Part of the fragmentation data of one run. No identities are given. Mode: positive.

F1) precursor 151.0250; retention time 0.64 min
Peak m/z	rel_int
68.982	100
110.009	54
66.018	34
86.993	30
128.019	29
82.013	17
69.983	14
96.989	13
70.979	11
105.001	8
83.014	7
68.019	6
111.009	6
87.992	5

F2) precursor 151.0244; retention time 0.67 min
Peak m/z	rel_int
68.982	100
110.008	46
66.019	29
86.992	26
128.019	23
82.013	16
70.980	12
69.983	12
96.990	10
111.009	6
112.005	6
105.005	5
68.016	4
129.020	4

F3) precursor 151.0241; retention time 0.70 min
Peak m/z	rel_int
68.982	100
110.008	54
66.019	32
128.017	28
86.992	28
82.013	20
70.980	10
69.984	10
96.990	8
112.006	7
111.009	5
67.020	5
100.026	5
84.010	4

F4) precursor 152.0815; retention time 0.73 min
Peak m/z	rel_int
68.982	100
110.009	67
66.019	35
128.020	34
82.013	32
86.992	32
70.979	17
69.983	15
111.009	14
96.988	11
112.006	10
84.010	8
68.016	7
67.019	6

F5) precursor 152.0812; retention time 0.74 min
Peak m/z	rel_int
68.982	100
110.008	58
128.019	27
66.019	26
86.993	24
70.979	22
82.015	21
69.983	14
96.989	11
112.008	10
67.019	6
88.990	6
98.986	5
111.009	5

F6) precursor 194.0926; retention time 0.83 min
Peak m/z	rel_int
134.081	100
98.060	67
69.034	65
70.065	48
152.092	47
60.045	41
81.032	38
99.043	36
117.054	25
116.072	21
73.031	19
71.050	19
68.052	13
72.043	12

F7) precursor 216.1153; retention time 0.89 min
Peak m/z	rel_int
83.049	100
134.080	36
84.051	13
159.064	11
105.075	8
69.028	7
82.045	7
68.049	6
111.046	5
60.023	5

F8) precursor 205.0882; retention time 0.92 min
Peak m/z	rel_int
146.062	100
118.066	86
144.083	25
132.079	24
142.064	22
159.093	19
143.074	18
130.064	15
170.060	13
160.092	12
116.050	11
119.072	11
115.065	8
117.067	8

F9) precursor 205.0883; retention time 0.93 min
Peak m/z	rel_int
146.059	100
118.066	81
132.080	35
144.077	33
143.072	26
117.069	18
119.066	16
170.060	16
142.068	15
147.068	15
160.037	13
130.067	11
159.092	9
115.053	8

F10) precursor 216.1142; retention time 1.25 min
Peak m/z	rel_int
83.049	100
134.081	26
98.062	14
116.070	9
68.050	7
95.080	7
109.063	7
85.051	6
117.078	6
98.028	5

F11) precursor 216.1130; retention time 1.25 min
Peak m/z	rel_int
83.049	100
134.079	19
98.060	11
84.055	6
69.031	6
117.933	4
135.087	4
173.046	4
107.078	4

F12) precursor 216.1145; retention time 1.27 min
Peak m/z	rel_int
83.049	100
134.081	17
84.052	16
98.061	7
116.068	6
173.102	4

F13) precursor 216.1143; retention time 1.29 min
Peak m/z	rel_int
83.050	100
81.034	21
134.086	11
84.053	9
109.028	9
116.069	8
98.058	7
68.050	6
105.067	6
81.068	5
155.034	5

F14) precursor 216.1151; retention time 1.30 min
Peak m/z	rel_int
83.049	100
134.077	16
109.029	13
155.035	9
81.031	9
84.050	8
98.059	6
69.034	4
93.042	4
116.065	4
133.079	3

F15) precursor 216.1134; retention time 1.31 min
Peak m/z	rel_int
83.049	100
134.082	16
81.033	14
109.028	13
98.060	10
99.006	6
84.050	6
155.032	5
82.042	4
93.074	4
99.051	4
116.068	4
69.030	3
191.052	3

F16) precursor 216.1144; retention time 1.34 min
Peak m/z	rel_int
83.049	100
134.082	18
155.034	18
81.032	15
109.030	14
84.053	8
68.048	7
69.031	6
83.081	6
65.037	5
99.069	4
99.007	4
99.044	4
115.054	4

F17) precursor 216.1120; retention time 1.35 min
Peak m/z	rel_int
83.049	100
134.082	27
155.031	14
109.026	13
81.035	7
69.033	7
98.062	4
99.009	4
80.050	4
127.045	3
139.037	3
116.071	2

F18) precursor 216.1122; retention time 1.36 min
Peak m/z	rel_int
83.049	100
134.080	24
109.027	11
84.054	9
81.032	8
98.059	7
116.084	5
155.027	5
99.010	4
99.043	3
137.023	3
95.055	2
68.049	2

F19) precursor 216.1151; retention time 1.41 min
Peak m/z	rel_int
83.049	100
134.081	32
98.060	13
84.054	4
81.033	2
155.033	2
109.029	2

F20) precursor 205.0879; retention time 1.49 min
Peak m/z	rel_int
118.064	100
146.060	80
144.081	40
143.071	30
132.081	17
130.066	14
170.061	13
178.049	12
159.092	12
142.067	12
188.068	11
147.062	9
115.050	9
160.039	8

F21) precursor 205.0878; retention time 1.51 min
Peak m/z	rel_int
146.060	100
118.066	79
144.079	57
132.083	33
143.072	20
170.061	19
142.066	18
159.088	16
188.069	15
119.074	10
117.066	9
130.065	9
147.066	9
115.056	7

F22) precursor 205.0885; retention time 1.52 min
Peak m/z	rel_int
146.061	100
118.065	89
144.081	45
143.073	29
142.065	22
132.081	19
170.061	18
159.094	16
130.066	13
91.054	10
147.065	10
130.092	9
117.072	8
178.051	7

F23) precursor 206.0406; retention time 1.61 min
Peak m/z	rel_int
118.065	100
146.060	97
144.080	38
132.082	30
142.063	25
143.072	24
170.061	24
147.062	17
160.041	17
115.053	15
178.051	15
159.093	14
117.064	12
119.068	11

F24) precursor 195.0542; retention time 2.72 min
Peak m/z	rel_int
98.036	100
97.029	77
93.068	46
121.064	42
105.071	40
91.054	40
77.040	28
103.052	20
79.054	16
105.107	13
121.025	10
99.045	8
69.036	7
152.097	7

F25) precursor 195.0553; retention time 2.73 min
Peak m/z	rel_int
98.036	100
105.069	51
93.070	45
97.027	29
91.056	21
121.069	20
77.038	20
79.053	20
103.056	19
69.034	12
149.061	8
107.048	7
122.060	6
78.042	5

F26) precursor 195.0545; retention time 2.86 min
Peak m/z	rel_int
98.035	100
97.029	66
105.070	60
93.070	51
77.038	40
91.056	39
121.064	31
103.056	26
111.052	13
79.054	11
121.028	9
131.049	9
149.061	9
69.038	8

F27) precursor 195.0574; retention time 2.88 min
Peak m/z	rel_int
98.035	100
97.028	56
93.070	52
91.054	45
105.071	40
77.039	39
121.065	28
149.057	22
79.054	13
103.058	13
95.048	12
131.050	8
107.050	7
111.046	7

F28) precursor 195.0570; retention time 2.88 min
Peak m/z	rel_int
98.036	100
105.069	62
97.030	62
77.039	47
121.064	47
93.071	40
91.053	40
69.032	21
79.054	19
103.054	17
95.046	12
131.046	12
149.064	11
70.042	11

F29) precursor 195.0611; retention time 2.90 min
Peak m/z	rel_int
98.036	100
97.028	86
105.071	53
93.070	50
91.055	35
121.065	34
77.038	28
103.058	27
69.033	21
79.054	17
149.060	13
67.052	9
81.030	6
119.057	6

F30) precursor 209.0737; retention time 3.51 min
Peak m/z	rel_int
81.034	100
117.071	54
111.044	52
91.056	32
83.049	31
145.062	22
125.025	22
135.082	19
97.028	18
99.044	18
115.054	17
107.088	15
79.053	13
173.054	12

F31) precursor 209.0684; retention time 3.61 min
Peak m/z	rel_int
81.033	100
111.045	38
83.049	37
91.054	36
117.070	33
145.062	27
115.052	24
125.023	24
119.085	19
107.084	17
79.052	14
127.036	11
97.030	11
105.068	10

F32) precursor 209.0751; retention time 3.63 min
Peak m/z	rel_int
81.032	100
117.069	65
111.045	43
91.053	34
125.022	34
145.064	33
83.050	30
97.027	27
115.056	18
119.085	14
107.087	14
163.070	13
79.052	13
105.070	12

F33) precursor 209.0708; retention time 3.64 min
Peak m/z	rel_int
81.032	100
111.044	64
83.050	45
117.070	36
91.054	35
125.025	34
97.028	31
145.065	31
79.053	30
107.085	21
119.083	21
115.060	18
135.080	16
105.070	16

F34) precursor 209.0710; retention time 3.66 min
Peak m/z	rel_int
81.033	100
111.043	86
117.069	54
83.049	50
125.024	32
145.064	27
115.053	27
91.057	24
105.067	24
135.078	21
97.032	20
79.053	16
93.071	15
107.089	15

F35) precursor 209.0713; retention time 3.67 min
Peak m/z	rel_int
81.033	100
111.043	52
117.070	48
145.062	44
83.049	37
91.054	28
115.056	26
125.023	23
79.053	23
93.068	18
127.038	15
97.029	12
119.086	12
77.038	11

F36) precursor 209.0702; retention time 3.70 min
Peak m/z	rel_int
81.033	100
83.049	55
117.071	54
91.053	39
111.042	38
125.022	33
145.063	28
115.054	26
107.083	18
93.070	17
97.029	17
119.080	15
79.053	13
105.068	12

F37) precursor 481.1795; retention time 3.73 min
Peak m/z	rel_int
113.071	100
207.068	23
95.059	13
341.229	5
114.075	4
351.097	4
369.123	4
208.070	4
96.062	3

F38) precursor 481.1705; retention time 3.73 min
Peak m/z	rel_int
113.072	100
95.059	24
207.067	18
114.078	6
245.140	6
109.028	5
438.065	5

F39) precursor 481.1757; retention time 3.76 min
Peak m/z	rel_int
113.071	100
95.061	14
207.069	12
114.074	9
208.068	4
481.179	3
369.119	2
376.259	2

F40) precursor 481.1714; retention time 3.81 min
Peak m/z	rel_int
113.071	100
207.066	16
95.060	12
114.071	7
181.082	2
87.042	2

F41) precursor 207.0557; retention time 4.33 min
Peak m/z	rel_int
91.054	100
119.050	48
132.023	20
175.035	16
149.021	15
147.045	14
179.071	13
65.038	10
89.040	8
107.053	7
134.036	6
157.041	6
129.043	6
145.023	6

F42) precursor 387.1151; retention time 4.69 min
Peak m/z	rel_int
207.066	100
175.040	24
208.069	16
176.042	8
147.044	6
91.057	4
119.050	3
85.027	3
69.031	3
229.105	2
165.055	2
367.369	2

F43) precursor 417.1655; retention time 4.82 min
Peak m/z	rel_int
149.098	100
141.019	17
150.100	14
93.073	6
223.148	5
241.151	5
121.102	4
113.022	4
159.024	4
85.028	3
79.068	2
207.062	2

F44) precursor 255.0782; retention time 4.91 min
Peak m/z	rel_int
105.069	100
195.066	51
149.059	44
121.064	37
93.072	33
131.050	23
133.065	19
197.078	18
79.056	15
103.057	15
107.085	14
106.071	14
109.027	11
81.032	10

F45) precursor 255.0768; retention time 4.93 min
Peak m/z	rel_int
105.070	100
195.065	41
121.063	40
93.070	38
149.059	36
103.054	23
79.052	20
131.051	19
91.058	18
95.084	14
133.067	13
177.057	11
159.042	10
77.041	10

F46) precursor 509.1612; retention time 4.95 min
Peak m/z	rel_int
195.065	100
149.059	16
177.055	12
105.070	12
196.067	11
197.082	11
255.087	6
121.067	5
326.365	4
311.152	4
150.062	3
151.075	3
206.092	3
93.068	3

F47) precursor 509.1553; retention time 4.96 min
Peak m/z	rel_int
195.065	100
197.082	20
177.054	16
149.058	12
196.070	11
105.071	11
255.089	6
111.045	4
208.075	3
93.071	3
121.088	3
196.131	3
121.036	3
183.095	3

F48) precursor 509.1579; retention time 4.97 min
Peak m/z	rel_int
195.066	100
197.077	16
196.071	10
105.072	10
177.056	8
149.059	8
255.083	7
133.063	5
121.067	4
206.096	4
139.060	4
151.077	3
177.103	3
107.098	2

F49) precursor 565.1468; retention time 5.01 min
Peak m/z	rel_int
529.133	100
511.130	94
547.144	83
427.102	73
445.112	64
379.081	55
409.091	55
457.112	54
397.091	47
499.122	46
469.115	37
481.113	37
493.113	36
451.101	35

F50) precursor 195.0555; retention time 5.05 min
Peak m/z	rel_int
105.070	100
103.054	95
93.070	62
91.054	60
77.038	58
79.054	52
121.065	44
131.049	23
97.030	23
105.045	18
95.011	17
95.049	15
92.058	14
107.048	14

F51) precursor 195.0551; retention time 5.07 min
Peak m/z	rel_int
105.069	100
103.053	89
91.055	52
93.070	49
79.053	45
77.038	45
121.064	31
131.050	26
121.031	14
97.031	13
106.072	12
149.057	12
93.035	11
98.037	11

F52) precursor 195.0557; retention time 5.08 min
Peak m/z	rel_int
103.054	100
105.070	90
77.039	60
91.054	60
93.070	56
79.055	45
121.067	42
98.036	39
131.047	36
107.048	27
149.058	24
104.061	21
93.033	18
121.029	17

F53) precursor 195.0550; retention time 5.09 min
Peak m/z	rel_int
105.069	100
103.054	78
79.055	56
91.054	48
77.038	48
93.070	41
121.064	38
121.029	23
104.059	17
131.050	17
97.026	16
107.048	13
68.997	12
149.059	10

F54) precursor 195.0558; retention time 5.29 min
Peak m/z	rel_int
105.070	100
79.054	70
103.056	65
93.070	56
91.055	51
121.065	48
77.039	45
131.051	24
111.045	20
67.054	20
97.027	16
109.027	15
149.059	15
95.048	14

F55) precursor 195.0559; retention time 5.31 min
Peak m/z	rel_int
105.069	100
103.055	83
77.038	69
121.064	61
79.054	59
93.071	55
91.056	51
131.050	38
111.044	29
97.028	23
65.037	19
104.061	17
95.047	17
107.049	16

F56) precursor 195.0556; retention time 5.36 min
Peak m/z	rel_int
105.069	100
103.055	74
91.055	65
93.070	65
77.037	63
79.054	56
131.049	37
121.065	34
121.031	19
68.996	16
85.027	15
111.048	15
149.059	10
93.035	10

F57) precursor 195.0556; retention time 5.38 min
Peak m/z	rel_int
103.054	100
105.069	90
77.038	74
79.054	57
93.070	52
91.054	52
121.066	39
131.049	28
111.047	20
97.028	19
121.032	15
68.996	13
149.062	11
95.050	11

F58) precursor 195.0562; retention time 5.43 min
Peak m/z	rel_int
103.055	100
105.070	95
77.038	81
121.066	62
93.070	59
91.054	56
79.053	51
131.050	28
97.029	26
111.045	25
104.059	21
121.027	21
83.049	14
68.995	14

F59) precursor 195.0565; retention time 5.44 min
Peak m/z	rel_int
103.054	100
105.070	88
77.039	59
93.070	49
121.065	47
91.055	43
79.055	38
131.048	30
111.045	29
149.057	21
104.060	15
109.029	14
121.028	13
107.049	13

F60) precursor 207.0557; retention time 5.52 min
Peak m/z	rel_int
91.055	100
119.048	67
147.045	32
132.021	17
149.021	13
135.045	12
89.038	12
157.031	10
121.027	10
65.039	8
105.072	7
129.037	7
163.038	7
118.037	7

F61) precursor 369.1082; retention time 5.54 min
Peak m/z	rel_int
207.067	100
175.039	55
147.044	16
81.036	16
141.081	8
119.049	8
109.041	7
208.076	7
85.029	7
167.078	7
351.143	7
255.117	6
147.110	6
217.078	6

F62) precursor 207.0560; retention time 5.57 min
Peak m/z	rel_int
91.054	100
119.048	44
147.046	36
149.019	17
132.020	14
65.042	12
135.040	12
89.037	9
136.050	9
108.054	9
76.030	9
148.056	8
179.076	8
164.050	7

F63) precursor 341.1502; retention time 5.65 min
Peak m/z	rel_int
139.038	100
111.044	78
121.099	39
149.095	31
167.107	29
83.049	22
67.052	15
81.069	14
93.033	12
125.058	11
95.085	10
121.026	9
93.077	9
139.112	8

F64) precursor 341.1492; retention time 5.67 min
Peak m/z	rel_int
111.043	100
139.038	86
121.104	42
167.108	33
149.098	29
125.058	19
83.048	17
157.046	16
95.049	11
93.069	11
67.054	11
81.068	9
140.045	8
123.115	8

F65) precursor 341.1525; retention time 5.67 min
Peak m/z	rel_int
139.039	100
111.044	85
149.097	42
167.106	32
121.102	24
83.052	17
125.058	15
95.085	12
95.049	12
81.070	11
93.032	11
79.054	9
157.048	8
65.037	8

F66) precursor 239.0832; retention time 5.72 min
Peak m/z	rel_int
105.070	100
133.063	32
91.056	18
95.085	17
97.027	14
106.072	11
79.056	11
123.079	9
108.057	7
123.107	7
103.055	6
179.076	6
77.038	6
92.057	6

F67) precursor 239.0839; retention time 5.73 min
Peak m/z	rel_int
105.070	100
133.065	18
97.029	17
79.053	10
123.080	9
95.086	8
161.059	8
179.069	8
106.075	8
95.050	7
67.053	7
91.053	6
134.071	4
109.062	4

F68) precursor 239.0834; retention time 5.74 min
Peak m/z	rel_int
105.070	100
133.064	28
79.054	19
97.028	18
91.054	11
106.074	10
95.086	10
123.081	8
179.070	7
95.052	6
161.061	5
103.054	5
107.085	4
99.043	4

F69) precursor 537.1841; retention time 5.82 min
Peak m/z	rel_int
209.080	100
207.060	29
210.083	18
191.067	11
147.082	6
163.077	5
327.135	4
135.060	4
175.043	3

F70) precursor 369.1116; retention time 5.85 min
Peak m/z	rel_int
207.064	100
175.039	30
167.076	15
275.086	13
85.026	12
71.048	12
208.065	11
176.049	10
153.156	8
81.034	7
173.128	7
201.082	7
127.036	6
230.094	6

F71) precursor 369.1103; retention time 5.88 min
Peak m/z	rel_int
207.063	100
175.039	51
167.070	18
147.047	13
229.088	12
275.089	12
208.072	10
149.059	9
81.035	9
176.035	9
97.029	8
119.051	7
69.032	6
86.095	6

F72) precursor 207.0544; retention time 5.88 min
Peak m/z	rel_int
91.054	100
147.043	34
119.050	34
81.032	20
135.043	14
89.037	13
120.050	13
103.052	13
132.019	12
175.034	12
149.025	11
111.042	11
179.070	10
93.070	10

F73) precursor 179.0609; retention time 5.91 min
Peak m/z	rel_int
105.070	100
79.054	64
77.038	55
103.054	36
91.055	24
67.054	20
95.049	14
133.064	10
65.037	9
115.054	6
81.072	6
68.997	5
117.035	5
78.045	5

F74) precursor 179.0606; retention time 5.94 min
Peak m/z	rel_int
105.070	100
79.054	64
77.038	41
103.053	34
91.054	30
67.055	17
65.038	12
95.049	9
133.065	8
93.068	7
85.027	6
115.060	6
106.072	6
95.084	4

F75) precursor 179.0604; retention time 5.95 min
Peak m/z	rel_int
105.070	100
79.054	64
103.053	39
77.038	37
91.055	25
67.054	18
133.064	12
65.039	11
95.087	11
95.049	10
106.076	8
108.055	7
80.059	7
81.070	6

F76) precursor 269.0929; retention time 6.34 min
Peak m/z	rel_int
145.063	100
117.070	73
191.071	69
119.085	68
111.043	68
147.081	60
163.077	52
135.080	43
125.024	31
105.071	30
81.033	29
209.084	28
91.055	25
107.088	22

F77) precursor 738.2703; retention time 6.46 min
Peak m/z	rel_int
738.274	100
207.056	7
532.206	7
370.166	7

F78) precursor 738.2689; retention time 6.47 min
Peak m/z	rel_int
738.276	100
417.190	4
370.162	4
372.172	4
491.276	3

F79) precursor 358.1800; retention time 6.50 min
Peak m/z	rel_int
209.082	100
125.058	62
191.071	48
210.078	31
147.080	20
145.062	18
163.079	16
223.104	15
119.083	11
105.072	10
148.085	9
209.169	9
159.081	8
205.089	8

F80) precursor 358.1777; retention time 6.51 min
Peak m/z	rel_int
209.083	100
125.060	72
210.083	34
191.070	32
163.078	18
147.083	16
223.101	14
192.069	13
205.087	10
126.065	10
148.093	9
164.091	8
159.083	8
155.106	7

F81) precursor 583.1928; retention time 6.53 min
Peak m/z	rel_int
207.065	100
369.116	21
208.068	20
351.112	6
179.071	5
197.083	4
175.040	4
209.070	4
357.142	3
370.123	3
112.083	3
385.142	2

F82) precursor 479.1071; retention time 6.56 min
Peak m/z	rel_int
317.066	100
318.064	18
85.027	13
127.040	9
145.060	5
207.065	3
134.046	2

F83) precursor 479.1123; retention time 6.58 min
Peak m/z	rel_int
317.066	100
318.072	26
85.029	10
145.059	7
69.033	4
319.077	3
127.045	3
373.117	3
61.032	3
163.988	3
202.816	2
234.093	2

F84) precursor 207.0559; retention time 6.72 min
Peak m/z	rel_int
91.054	100
119.050	67
147.049	29
149.024	23
89.038	16
135.046	12
132.023	11
104.022	10
78.042	9
136.053	9
118.043	9
179.069	8
120.055	8
148.044	8

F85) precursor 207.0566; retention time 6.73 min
Peak m/z	rel_int
91.054	100
119.049	52
147.043	30
132.021	14
89.036	13
149.027	13
92.056	10
104.028	9
136.052	8
65.040	7
135.044	7
145.024	6
136.104	6
164.045	6

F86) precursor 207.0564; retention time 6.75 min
Peak m/z	rel_int
91.055	100
119.049	55
147.046	26
132.020	26
89.036	14
179.071	12
79.052	11
145.032	10
65.039	10
148.044	10
175.039	9
136.046	9
160.010	9
129.046	8

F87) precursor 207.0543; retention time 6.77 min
Peak m/z	rel_int
91.055	100
119.049	84
147.046	46
132.021	30
149.025	23
89.045	15
164.050	14
118.041	13
179.070	13
175.038	13
90.045	12
133.024	12
65.038	11
76.028	9

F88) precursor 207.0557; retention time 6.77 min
Peak m/z	rel_int
91.055	100
147.044	59
119.048	57
132.020	27
149.024	17
164.048	17
89.038	16
118.048	16
135.045	13
65.039	12
121.029	11
93.035	11
117.035	10
134.037	10

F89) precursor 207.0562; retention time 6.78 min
Peak m/z	rel_int
91.054	100
119.050	74
147.045	33
149.021	32
132.020	21
65.038	17
179.069	14
175.038	11
92.057	9
135.041	8
164.046	8
105.034	7
90.045	7
136.051	7

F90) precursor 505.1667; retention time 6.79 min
Peak m/z	rel_int
207.065	100
137.059	22
351.101	21
369.118	21
189.053	13
181.056	12
208.067	10
175.035	7
147.096	5
243.097	4
147.043	4
163.076	4
127.042	4
95.102	4

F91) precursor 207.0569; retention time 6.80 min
Peak m/z	rel_int
91.054	100
119.049	67
147.043	37
179.069	15
149.024	14
175.040	13
79.057	11
103.058	11
77.036	11
135.044	11
89.056	10
132.016	10
145.029	9
104.024	9

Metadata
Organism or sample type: Eremophila campanulata
Instrument: micrOTOF-Q II
Preparation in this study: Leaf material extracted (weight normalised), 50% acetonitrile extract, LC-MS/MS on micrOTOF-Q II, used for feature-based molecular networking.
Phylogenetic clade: h10
Setting: eremean
Material: leaf extract
Dataset: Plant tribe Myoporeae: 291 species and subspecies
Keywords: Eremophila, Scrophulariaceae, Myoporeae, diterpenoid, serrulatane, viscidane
